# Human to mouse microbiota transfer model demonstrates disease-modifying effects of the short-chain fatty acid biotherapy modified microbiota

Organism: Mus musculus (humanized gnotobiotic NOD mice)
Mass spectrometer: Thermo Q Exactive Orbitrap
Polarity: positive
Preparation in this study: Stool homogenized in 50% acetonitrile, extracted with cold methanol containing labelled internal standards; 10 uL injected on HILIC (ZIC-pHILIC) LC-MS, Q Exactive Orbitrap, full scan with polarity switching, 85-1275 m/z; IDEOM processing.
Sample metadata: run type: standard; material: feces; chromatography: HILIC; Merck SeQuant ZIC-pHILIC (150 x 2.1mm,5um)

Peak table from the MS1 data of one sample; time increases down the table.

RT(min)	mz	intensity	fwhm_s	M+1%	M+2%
11.24	238.1808	8.2e4	81	-	-
11.24	115.1232	7.4e4	14	-	-
11.26	632.8490	3.2e5	56	-	-
11.26	112.0507	1.6e5	14	-	-
11.26	652.7598	1.1e5	33	-	-
11.26	192.1474	1.0e5	10	-	-
11.26	590.8566	8.6e4	11	-	-
11.26	340.4256	8.1e4	5	-	-
11.26	122.5474	7.5e4	12	-	-
11.26	454.3817	7.4e4	7	-	-
11.26	240.1324	7.4e4	9	-	-
11.27	732.7993	1.0e5	12	-	-
11.27	626.8328	9.8e4	9	-	-
11.27	131.1627	7.7e4	23	-	-
11.29	166.1079	2.1e5	16	-	-
11.29	212.0103	1.0e5	4	-	-
11.29	195.0658	9.9e4	25	-	-
11.29	116.0021	7.9e4	17	-	-
11.29	393.3129	7.5e4	12	-	-
11.31	340.8312	9.8e4	8	-	-
11.32	206.1395	1.9e5	17	-	-
11.32	462.8513	1.3e5	6	-	-
11.32	171.1019	1.1e5	35	-	-
11.32	738.8107	1.1e5	12	-	-
11.32	157.0288	1.0e5	19	-	-
11.32	212.0184	9.7e4	9	-	-
11.32	679.5725	9.5e4	71	-	-
11.32	170.1406	8.8e4	11	-	-
11.32	674.8375	8.6e4	23	-	-
11.32	147.1132	7.8e4	13	-	-
11.32	326.2813	7.8e4	9	-	-
11.32	613.4171	7.4e4	6	-	-
11.34	189.1129	1.0e5	11	-	-
11.35	212.1292	4.1e5	30	-	-
11.35	211.0952	1.9e5	12	-	-
11.37	128.9699	8.4e4	9	-	-
11.38	212.0568	3.8e5	11	-	-
11.38	340.1815	1.4e5	9	-	-
11.38	196.0969	8.0e4	9	-	-
11.40	250.1894	9.5e4	40	-	-
11.40	144.0809	9.5e4	22	-	-
11.40	230.1753	9.0e4	11	-	-
11.40	97.9885	8.3e4	7	-	-
11.40	332.8696	7.8e4	18	-	-
11.40	188.0922	7.8e4	26	-	-
11.40	155.1294	7.3e4	18	-	-
11.42	302.5655	1.2e5	31	-	-
11.42	182.1027	1.1e5	40	-	-
11.42	195.0886	9.2e4	11	-	-
11.42	208.1706	8.8e4	14	-	-
11.42	187.0669	8.5e4	7	-	-
11.43	453.2783	1.4e5	11	-	-
11.43	332.2580	1.1e5	8	-	-
11.43	168.1134	8.3e4	16	-	-
11.45	112.0871	3.6e5	184	-	-
11.45	394.9923	1.1e5	13	-	-
11.45	143.0818	1.0e5	14	-	-
11.45	143.0806	8.7e4	10	-	-
11.45	229.1551	8.4e4	6	-	-
11.45	186.9127	7.9e4	6	-	-
11.46	332.9916	2.7e5	14	-	-
11.46	228.0847	2.0e5	18	-	-
11.46	249.1579	1.5e5	8	-	-
11.46	478.9757	1.5e5	12	-	-
11.46	438.9556	1.2e5	14	-	-
11.46	562.9565	1.2e5	15	-	-
11.46	118.0501	1.2e5	123	-	-
11.46	132.0658	1.2e5	19	-	-
11.46	174.1129	1.0e5	177	-	-
11.48	373.0088	1.7e5	11	-	-
11.48	394.1507	1.6e5	11	-	-
11.48	311.0098	1.1e5	18	-	-
11.48	236.1501	8.8e4	7	-	-
11.48	224.1860	7.5e4	15	-	-
11.49	340.1915	2.0e5	6	-	-
11.49	340.3396	1.5e5	15	-	-
11.49	240.0547	9.2e4	6	-	-
11.51	184.0976	2.1e5	11	-	-
11.51	193.0955	1.5e5	10	-	-
11.51	107.9670	1.3e5	15	-	-
11.51	212.0184	1.3e5	10	-	-
11.51	203.0321	1.2e5	21	-	-
11.51	372.9841	1.1e5	14	-	-
11.51	173.1288	1.0e5	25	-	-
11.51	366.9675	1.0e5	11	-	-
11.51	500.9560	8.8e4	8	-	-
11.51	384.2214	8.6e4	15	-	-
11.51	170.1406	8.5e4	43	-	-
11.52	267.0198	3.8e5	15	-	-
11.52	102.1279	3.7e5	51	-	-
11.52	416.9741	1.7e5	13	-	-
11.52	224.0907	1.2e5	18	-	-
11.52	416.1337	1.1e5	11	-	-
11.52	213.9313	9.1e4	18	-	-
11.52	326.9750	8.7e4	9	-	-
11.52	312.0048	7.9e4	6	-	-
11.54	100.1121	2.2e5	7	-	-
11.54	319.8961	1.7e5	22	-	-
11.54	682.5199	1.0e5	13	-	-
11.54	702.4963	1.0e5	47	-	-
